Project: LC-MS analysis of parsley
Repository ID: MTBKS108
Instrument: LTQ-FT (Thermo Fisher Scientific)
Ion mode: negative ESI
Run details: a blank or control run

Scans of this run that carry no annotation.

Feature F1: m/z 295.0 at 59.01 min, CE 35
279.3   40 | 277.1   48 | 259.7   30 | 251.0   23 | 249.0   27 | 231.0   1000 | 168.9   15 | 154.0   12

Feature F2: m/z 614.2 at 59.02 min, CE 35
614.5   935 | 599.1   213 | 597.0   264 | 595.9   362 | 594.9   144 | 593.1   119 | 569.5   140 | 567.7   1000 |
554.5   372 | 552.7   112 | 549.8   188 | 527.2   144 | 523.8   559 | 494.2   263 | 468.3   262 | 386.4   356 |
341.2   321 | 318.1   68 | 309.6   85

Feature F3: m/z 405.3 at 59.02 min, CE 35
396.9   16 | 388.0   38 | 387.4   131 | 370.3   52 | 369.3   23 | 368.1   23 | 361.5   18 | 359.3   1000 |
345.3   14 | 341.2   159 | 337.3   37 | 331.1   13 | 327.4   62 | 319.0   24 | 312.9   19 | 309.0   10 |
307.2   21 | 303.0   14 | 245.2   25 | 241.2   17 | 235.1   22 | 186.9   16

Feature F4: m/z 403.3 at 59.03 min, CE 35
385.2   816 | 383.5   104 | 372.4   69 | 369.5   101 | 368.3   138 | 367.4   250 | 366.7   148 | 359.0   365 |
358.0   106 | 357.2   1000 | 341.3   117 | 339.3   576 | 321.2   85 | 317.1   181 | 312.8   122 | 307.8   102 |
307.0   146 | 303.2   233 | 290.2   73 | 289.1   68 | 274.9   100 | 243.2   89

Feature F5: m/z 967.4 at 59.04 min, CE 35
950.6   603 | 949.8   1000 | 948.5   71 | 890.6   134 | 871.1   241 | 855.9   474 | 827.1   106 | 811.1   348 |
807.3   549

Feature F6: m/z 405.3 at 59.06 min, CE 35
398.3   40 | 395.9   10 | 388.0   12 | 387.3   78 | 371.2   14 | 370.1   55 | 368.1   22 | 366.7   31 |
361.8   13 | 359.2   1000 | 357.6   13 | 351.5   18 | 341.5   262 | 339.3   23 | 331.0   17 | 327.0   20 |
319.7   17 | 313.2   15 | 311.0   11 | 309.1   67 | 268.9   18 | 261.1   30

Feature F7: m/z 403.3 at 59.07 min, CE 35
399.1   50 | 394.6   93 | 387.3   41 | 385.3   418 | 379.6   44 | 367.2   121 | 366.4   35 | 360.0   47 |
357.3   1000 | 343.4   34 | 341.1   53 | 339.4   613 | 335.1   84 | 321.6   47 | 311.1   94 | 307.1   49 |
289.2   50 | 270.7   32 | 269.2   94 | 245.2   56 | 157.1   49 | 131.1   58

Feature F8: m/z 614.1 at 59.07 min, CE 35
614.2   165 | 596.9   181 | 596.3   193 | 591.8   119 | 590.4   88 | 587.7   51 | 570.8   1000 | 567.8   91 |
552.7   173 | 549.7   204 | 541.5   158 | 520.4   175 | 517.5   296 | 499.3   255 | 475.5   40

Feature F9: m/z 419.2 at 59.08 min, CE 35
415.5   26 | 401.9   51 | 401.0   275 | 399.5   25 | 391.4   81 | 384.1   22 | 383.2   120 | 375.0   190 |
373.3   1000 | 372.1   24 | 369.3   23 | 361.2   33 | 356.2   90 | 355.3   382 | 350.9   45 | 339.1   36 |
332.1   37 | 330.9   20 | 328.7   20 | 306.9   22 | 279.2   20 | 243.2   20

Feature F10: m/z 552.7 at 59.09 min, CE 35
543.6   55 | 536.3   40 | 534.9   184 | 522.5   45 | 516.1   64 | 510.4   37 | 509.1   229 | 507.5   88 |
506.8   191 | 506.0   42 | 496.5   75 | 486.4   92 | 484.4   46 | 478.2   43 | 457.5   74 | 456.4   1000 |
454.1   126 | 400.0   46 | 346.8   34 | 221.8   558 | 220.0   43 | 204.0   266

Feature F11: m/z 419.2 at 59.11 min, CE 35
403.4   13 | 401.2   164 | 397.1   22 | 384.0   34 | 381.4   64 | 376.1   53 | 375.0   37 | 374.0   29 |
373.2   1000 | 365.4   22 | 361.4   13 | 359.3   17 | 355.3   270 | 340.3   79 | 337.2   67 | 331.4   19 |
328.6   11 | 286.7   17 | 275.3   17 | 269.6   63

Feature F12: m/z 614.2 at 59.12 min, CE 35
607.9   412 | 607.2   196 | 605.1   207 | 597.1   427 | 596.5   1000 | 590.7   327 | 587.3   211 | 577.4   181 |
576.4   135 | 570.7   72 | 568.7   664 | 567.5   139 | 556.2   117 | 549.9   437 | 542.3   146 | 536.1   273 |
525.6   230 | 451.4   182 | 332.2   272

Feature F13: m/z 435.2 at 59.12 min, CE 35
435.1   77 | 426.0   480 | 418.0   103 | 417.0   278 | 409.1   99 | 407.1   89 | 399.4   175 | 398.7   264 |
397.4   91 | 392.2   208 | 391.1   256 | 389.9   71 | 389.3   1000 | 371.5   395 | 361.9   155 | 351.4   85 |
333.3   86 | 329.3   69 | 305.1   143 | 298.7   107 | 255.4   79 | 229.3   78

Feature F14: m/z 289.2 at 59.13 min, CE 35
273.1   14 | 271.2   1000 | 245.1   24 | 243.1   10

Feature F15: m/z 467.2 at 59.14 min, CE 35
458.5   225 | 453.4   49 | 450.1   181 | 449.5   164 | 448.6   178 | 445.5   87 | 432.2   68 | 430.9   333 |
421.1   1000 | 408.2   77 | 406.2   104 | 399.3   153 | 396.2   112 | 383.0   90 | 371.4   133 | 331.3   57 |
327.3   44 | 321.2   101 | 299.3   46 | 259.7   83 | 247.0   80 | 216.9   137

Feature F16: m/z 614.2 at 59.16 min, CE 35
600.8   176 | 596.7   259 | 595.5   139 | 593.6   208 | 578.4   288 | 571.5   145 | 570.8   235 | 569.6   1000 |
568.0   309 | 566.8   77 | 550.3   112 | 535.8   244 | 529.3   126 | 523.9   147 | 522.3   244 | 517.3   260 |
500.2   155 | 439.5   133 | 410.0   85 | 375.0   109 | 309.4   346 | 302.3   113

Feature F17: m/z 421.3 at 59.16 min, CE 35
419.2   39 | 403.2   373 | 399.2   71 | 386.2   330 | 383.1   54 | 377.8   110 | 377.0   55 | 375.3   1000 |
367.2   40 | 365.0   39 | 357.5   442 | 353.1   220 | 350.5   39 | 341.2   104 | 339.3   133 | 334.2   91 |
325.4   113 | 318.2   47 | 311.0   49 | 296.0   55 | 291.2   38 | 215.0   53

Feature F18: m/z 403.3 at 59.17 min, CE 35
397.2   96 | 389.1   50 | 387.4   30 | 385.2   483 | 368.4   33 | 359.5   48 | 358.7   104 | 357.2   510 |
344.0   41 | 339.3   1000 | 330.9   38 | 327.4   29 | 318.8   62 | 315.1   80 | 309.4   32 | 301.5   44 |
237.4   32 | 231.0   83 | 229.3   32 | 215.2   48 | 187.0   29 | 165.3   42

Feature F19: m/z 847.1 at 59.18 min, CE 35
829.8   505 | 828.4   798 | 800.8   408 | 779.0   879 | 777.7   131 | 766.8   1000 | 751.8   479 | 739.5   395 |
349.9   774

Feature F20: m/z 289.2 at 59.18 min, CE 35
273.4   25 | 271.2   1000 | 254.1   16 | 245.1   15 | 243.0   11 | 227.1   16

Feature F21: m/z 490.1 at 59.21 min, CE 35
480.4   23 | 475.8   13 | 472.1   11 | 471.3   43 | 457.2   23 | 455.3   11 | 454.3   1000 | 452.4   14 |
445.3   19 | 443.6   46 | 427.3   11 | 203.1   11

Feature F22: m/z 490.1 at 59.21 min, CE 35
475.0   16 | 474.4   24 | 473.5   39 | 465.5   20 | 456.2   1000 | 455.2   315 | 454.3   335 | 449.0   12 |
448.0   21 | 446.5   83 | 445.5   226 | 444.2   11 | 429.3   16 | 418.2   12 | 407.1   45 | 404.3   19

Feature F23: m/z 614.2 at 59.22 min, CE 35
614.2   1000 | 605.4   847 | 597.3   248 | 596.6   509 | 595.7   372 | 590.7   148 | 578.1   43 | 569.9   201 |
567.7   307 | 540.3   94 | 528.6   56 | 518.1   436 | 506.9   232 | 491.7   281 | 477.1   328 | 455.5   58 |
429.5   162 | 365.2   165 | 358.5   208 | 341.9   75 | 320.1   71 | 285.5   129

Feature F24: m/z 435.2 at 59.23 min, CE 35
435.0   100 | 418.1   51 | 416.9   163 | 408.1   52 | 407.1   71 | 403.2   83 | 400.1   117 | 399.3   325 |
390.9   170 | 389.2   1000 | 372.2   54 | 371.3   154 | 355.1   62 | 350.2   53 | 337.4   96 | 335.6   398 |
333.0   107 | 321.9   75 | 321.2   98 | 277.4   127 | 273.3   64 | 245.4   70

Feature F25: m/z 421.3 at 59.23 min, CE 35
403.7   170 | 402.9   415 | 385.2   408 | 379.8   40 | 377.5   294 | 375.1   1000 | 361.4   40 | 358.3   58 |
357.4   523 | 353.2   82 | 347.4   81 | 341.4   177 | 339.1   177 | 331.1   64 | 325.3   161 | 318.0   37 |
299.4   103 | 277.1   40 | 275.0   58 | 201.0   40 | 193.1   42 | 136.7   102

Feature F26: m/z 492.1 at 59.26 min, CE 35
474.2   31 | 473.3   14 | 456.3   1000 | 455.4   338 | 454.3   392 | 446.3   103 | 445.3   288 | 407.2   24 |
357.3   10 | 329.0   10 | 221.9   11 | 216.2   16

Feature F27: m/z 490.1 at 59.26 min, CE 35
471.5   41 | 469.5   28 | 467.0   15 | 462.0   14 | 454.3   1000 | 452.3   16 | 445.4   15 | 444.1   47 |
393.7   12 | 336.1   14

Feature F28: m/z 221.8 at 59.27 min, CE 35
221.9   94 | 205.1   123 | 203.9   1000 | 201.0   42 | 194.2   35 | 191.3   19 | 185.8   26 | 180.2   11 |
177.9   21 | 177.0   39 | 176.1   16 | 136.2   15

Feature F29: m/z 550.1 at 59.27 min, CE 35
549.8   47 | 548.1   109 | 533.1   132 | 532.2   132 | 514.2   444 | 512.2   43 | 507.3   20 | 506.4   74 |
505.2   30 | 503.9   691 | 494.8   104 | 478.0   39 | 475.9   141 | 468.5   40 | 454.3   1000 | 434.3   37 |
414.4   24 | 387.1   21 | 374.4   43 | 341.0   23 | 219.8   747 | 202.0   66

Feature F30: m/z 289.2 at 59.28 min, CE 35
273.3   44 | 271.3   1000 | 245.1   18 | 243.5   14 | 227.2   26

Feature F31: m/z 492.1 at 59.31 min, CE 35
483.8   18 | 482.8   12 | 474.0   41 | 456.3   1000 | 455.4   381 | 454.2   437 | 446.5   57 | 445.5   291 |
442.4   14 | 407.1   29 | 280.1   13 | 273.8   17 | 202.8   20

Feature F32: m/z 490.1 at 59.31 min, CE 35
472.2   60 | 459.1   12 | 454.3   1000 | 452.2   35 | 446.1   22 | 444.1   20 | 443.4   18 | 426.2   10 |
376.5   14 | 200.9   26

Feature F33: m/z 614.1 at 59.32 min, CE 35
607.5   213 | 606.0   259 | 598.9   36 | 597.3   214 | 596.1   1000 | 591.8   255 | 577.7   50 | 568.2   390 |
567.2   36 | 566.1   134 | 553.1   156 | 545.2   154 | 528.8   125 | 525.7   83 | 518.0   256 | 509.2   247 |
456.5   39 | 455.4   134 | 228.3   142

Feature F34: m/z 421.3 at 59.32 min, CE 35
421.6   132 | 412.4   52 | 404.0   82 | 403.1   508 | 392.0   74 | 388.9   85 | 386.3   226 | 385.2   370 |
378.0   63 | 377.0   56 | 375.2   1000 | 357.2   728 | 355.3   64 | 348.0   75 | 346.0   95 | 341.6   68 |
339.3   156 | 331.2   137 | 325.2   54 | 290.7   48 | 217.1   44 | 143.7   70

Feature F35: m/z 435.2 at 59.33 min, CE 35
421.0   161 | 417.9   54 | 417.2   587 | 415.1   55 | 400.2   126 | 399.1   290 | 398.3   51 | 397.5   51 |
391.2   297 | 389.3   1000 | 376.9   67 | 373.6   81 | 372.4   47 | 353.3   46 | 345.1   47 | 339.3   40 |
337.2   40 | 321.4   61 | 227.3   50 | 216.2   56 | 213.2   74 | 127.0   45

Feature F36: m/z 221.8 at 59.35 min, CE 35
221.8   11 | 206.6   16 | 205.1   56 | 203.9   1000 | 177.2   14 | 165.2   31 | 125.0   14

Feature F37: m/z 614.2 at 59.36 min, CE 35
605.1   271 | 596.6   67 | 595.8   1000 | 591.3   227 | 578.4   62 | 577.8   603 | 570.0   743 | 567.6   369 |
545.7   119 | 534.5   115 | 523.7   49 | 521.9   49 | 518.2   252 | 517.5   310 | 516.0   136 | 469.2   244 |
326.4   125 | 281.9   274 | 274.0   293

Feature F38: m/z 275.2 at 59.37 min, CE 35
257.2   1000 | 231.1   24 | 229.3   32

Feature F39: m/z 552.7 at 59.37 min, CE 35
539.6   180 | 537.8   82 | 537.0   88 | 535.4   97 | 534.5   221 | 521.8   75 | 517.6   84 | 516.5   90 |
512.8   204 | 507.1   163 | 506.2   157 | 485.3   59 | 464.5   172 | 456.4   1000 | 454.0   168 | 423.4   116 |
380.0   242 | 281.9   166 | 221.8   788 | 220.1   119 | 203.9   93 | 202.0   94

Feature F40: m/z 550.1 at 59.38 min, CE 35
533.4   22 | 532.8   20 | 531.4   109 | 521.9   24 | 514.2   158 | 513.0   45 | 506.2   66 | 503.8   69 |
481.9   16 | 474.2   34 | 470.6   31 | 454.2   1000 | 444.8   14 | 418.3   27 | 408.6   20 | 395.0   28 |
359.3   52 | 318.5   34 | 221.9   48 | 219.9   404 | 201.9   282 | 184.9   36

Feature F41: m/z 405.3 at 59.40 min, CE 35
388.1   15 | 387.1   94 | 383.1   26 | 369.8   146 | 362.1   16 | 361.3   86 | 360.0   26 | 359.2   1000 |
347.2   22 | 345.5   23 | 342.4   36 | 341.4   243 | 336.9   17 | 331.0   20 | 320.0   37 | 311.0   23 |
309.0   22 | 301.2   17 | 273.5   15 | 231.2   18 | 211.8   13 | 201.1   17

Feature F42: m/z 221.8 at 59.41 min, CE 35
222.0   96 | 217.2   14 | 205.3   83 | 203.9   1000 | 200.8   23 | 192.2   42 | 179.3   52 | 178.0   30 |
177.1   99 | 174.9   40 | 139.0   22

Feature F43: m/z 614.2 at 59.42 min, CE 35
611.9   433 | 597.2   400 | 595.8   1000 | 591.9   474 | 577.7   119 | 568.4   726 | 567.5   230 | 557.0   352 |
549.9   311 | 545.9   409 | 540.0   212 | 530.0   181 | 523.9   505 | 523.3   660 | 521.8   205 | 490.2   474 |
476.1   344 | 461.9   778 | 459.9   194 | 430.4   328 | 323.2   205 | 295.2   547

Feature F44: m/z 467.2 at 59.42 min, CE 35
450.4   145 | 449.6   589 | 448.9   1000 | 445.6   104 | 431.2   273 | 430.3   145 | 429.4   127 | 424.1   398 |
422.7   216 | 421.4   819 | 420.6   404 | 409.3   104 | 404.5   371 | 403.6   686 | 399.3   98 | 395.4   202 |
376.7   139 | 353.1   360 | 331.4   605 | 329.9   197 | 285.4   127 | 182.9   81

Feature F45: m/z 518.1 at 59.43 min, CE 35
503.0   63 | 500.6   97 | 499.8   30 | 497.4   80 | 482.2   1000 | 480.4   76 | 474.4   135 | 473.1   150 |
472.0   183 | 457.8   91 | 455.4   163 | 446.1   105 | 445.2   22 | 430.3   45 | 420.2   36 | 411.3   28 |
382.3   34 | 368.3   32 | 354.9   34 | 227.0   17 | 220.0   22 | 217.9   24

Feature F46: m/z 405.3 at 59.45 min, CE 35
397.1   32 | 387.9   56 | 387.1   196 | 370.2   122 | 369.1   29 | 368.3   26 | 361.2   22 | 359.9   26 |
359.2   1000 | 355.4   47 | 347.2   37 | 345.8   41 | 345.0   19 | 341.3   345 | 327.7   19 | 318.9   19 |
310.9   49 | 307.1   19 | 293.0   55 | 232.0   26 | 196.0   50 | 189.1   31

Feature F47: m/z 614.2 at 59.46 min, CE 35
598.6   480 | 596.1   571 | 595.2   211 | 590.3   223 | 589.0   95 | 578.3   570 | 568.8   560 | 567.9   1000 |
553.4   144 | 551.8   118 | 546.2   102 | 540.1   189 | 530.0   430 | 525.4   362 | 524.2   60 | 518.0   83 |
513.2   116 | 466.4   256 | 462.0   83 | 453.5   41 | 435.0   99 | 387.2   295

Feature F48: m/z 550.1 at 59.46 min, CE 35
535.1   42 | 532.6   99 | 530.1   114 | 526.5   43 | 514.2   255 | 513.0   29 | 508.1   92 | 506.6   37 |
503.7   47 | 500.1   41 | 484.1   44 | 476.5   67 | 454.3   1000 | 414.3   49 | 375.1   33 | 321.9   33 |
317.4   35 | 264.0   150 | 256.9   65 | 219.8   711 | 201.8   78 | 161.1   44

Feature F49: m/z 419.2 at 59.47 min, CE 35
419.0   38 | 401.7   87 | 400.8   78 | 391.9   78 | 384.2   156 | 383.1   82 | 376.4   48 | 375.2   171 |
373.2   1000 | 369.2   29 | 361.0   77 | 355.4   314 | 353.4   77 | 345.2   38 | 337.5   29 | 335.2   61 |
313.8   37 | 304.8   77 | 261.4   42 | 247.3   55 | 214.6   41 | 175.1   57

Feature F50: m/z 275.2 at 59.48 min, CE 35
259.2   10 | 257.2   1000 | 231.2   30 | 228.9   14

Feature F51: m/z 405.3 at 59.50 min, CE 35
396.1   29 | 390.2   25 | 387.3   116 | 370.1   79 | 369.3   94 | 368.1   33 | 367.0   16 | 361.3   66 |
359.3   1000 | 347.0   40 | 341.4   294 | 333.1   20 | 331.1   17 | 320.9   15 | 317.3   15 | 309.3   22 |
291.1   12 | 215.2   19 | 173.2   17 | 138.8   14

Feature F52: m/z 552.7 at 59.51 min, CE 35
534.9   79 | 534.0   62 | 532.1   110 | 524.4   91 | 519.5   92 | 516.3   347 | 514.3   84 | 510.1   135 |
507.6   95 | 506.2   153 | 484.6   103 | 457.6   210 | 456.3   1000 | 455.1   89 | 454.4   84 | 450.3   113 |
416.5   81 | 341.5   124 | 221.9   646 | 221.2   178 | 219.8   87 | 204.0   213

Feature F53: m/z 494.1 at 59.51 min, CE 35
484.5   79 | 477.4   111 | 476.3   28 | 475.6   106 | 458.3   1000 | 457.4   445 | 456.3   821 | 455.6   369 |
448.4   62 | 447.8   234 | 425.9   60 | 414.7   20 | 411.9   32 | 409.0   63 | 407.2   12 | 406.4   22 |
383.9   13 | 349.3   34 | 244.2   17 | 219.7   15

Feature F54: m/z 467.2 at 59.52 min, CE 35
467.4   141 | 450.1   427 | 449.3   889 | 446.3   110 | 440.1   78 | 431.6   116 | 430.9   237 | 430.2   200 |
429.0   167 | 423.8   299 | 423.1   213 | 421.2   1000 | 420.1   239 | 409.0   174 | 406.9   112 | 394.3   142 |
371.1   244 | 337.1   131 | 291.1   76 | 249.4   83 | 239.2   135 | 219.9   303

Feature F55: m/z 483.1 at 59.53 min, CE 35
467.3   109 | 465.6   410 | 464.4   324 | 447.5   220 | 446.3   406 | 444.3   220 | 438.3   219 | 437.1   1000 |
436.5   631 | 429.4   96 | 421.4   99 | 420.5   394 | 398.8   311 | 395.5   83 | 387.4   228 | 371.1   158 |
366.1   87 | 306.2   81 | 255.4   106 | 222.0   337 | 220.1   100 | 198.9   99

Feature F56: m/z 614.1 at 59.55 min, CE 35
614.1   591 | 604.9   588 | 597.8   346 | 595.9   352 | 586.4   161 | 577.4   869 | 570.1   642 | 569.4   276 |
567.9   1000 | 554.7   145 | 541.9   339 | 540.7   294 | 527.8   153 | 517.3   231 | 502.1   459 | 497.0   91 |
473.6   383 | 443.2   184 | 400.3   173 | 330.6   238 | 312.2   238 | 253.3   122

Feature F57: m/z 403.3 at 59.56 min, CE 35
387.1   115 | 385.2   537 | 375.1   214 | 367.1   172 | 365.4   113 | 359.4   200 | 358.1   111 | 357.1   1000 |
339.3   593 | 333.1   56 | 317.9   378 | 311.1   245 | 307.2   273 | 301.3   65 | 289.3   104 | 274.0   81 |
247.1   78 | 241.2   54 | 233.2   116 | 207.2   66 | 179.1   53 | 140.9   131

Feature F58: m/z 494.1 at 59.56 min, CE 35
485.0   94 | 477.1   18 | 476.1   67 | 458.2   970 | 457.3   625 | 456.3   1000 | 455.2   320 | 448.5   19 |
447.6   64 | 439.8   14 | 429.9   37 | 420.6   14 | 409.2   13 | 358.0   12 | 346.2   25 | 245.2   18 |
202.9   25

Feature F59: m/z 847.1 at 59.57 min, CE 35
838.9   595 | 832.3   487 | 830.1   876 | 829.1   354 | 828.5   193 | 819.3   314 | 802.0   554 | 789.3   1000 |
744.0   197 | 674.0   96 | 672.8   161 | 516.4   539

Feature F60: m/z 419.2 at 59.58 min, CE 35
402.1   42 | 401.2   74 | 391.0   88 | 384.2   83 | 383.0   60 | 382.2   62 | 377.3   28 | 375.5   224 |
373.2   1000 | 361.4   67 | 356.2   27 | 355.5   128 | 354.9   261 | 351.0   67 | 344.6   29 | 341.3   76 |
330.8   62 | 304.9   37 | 303.2   56 | 297.2   26 | 279.0   59 | 262.9   35
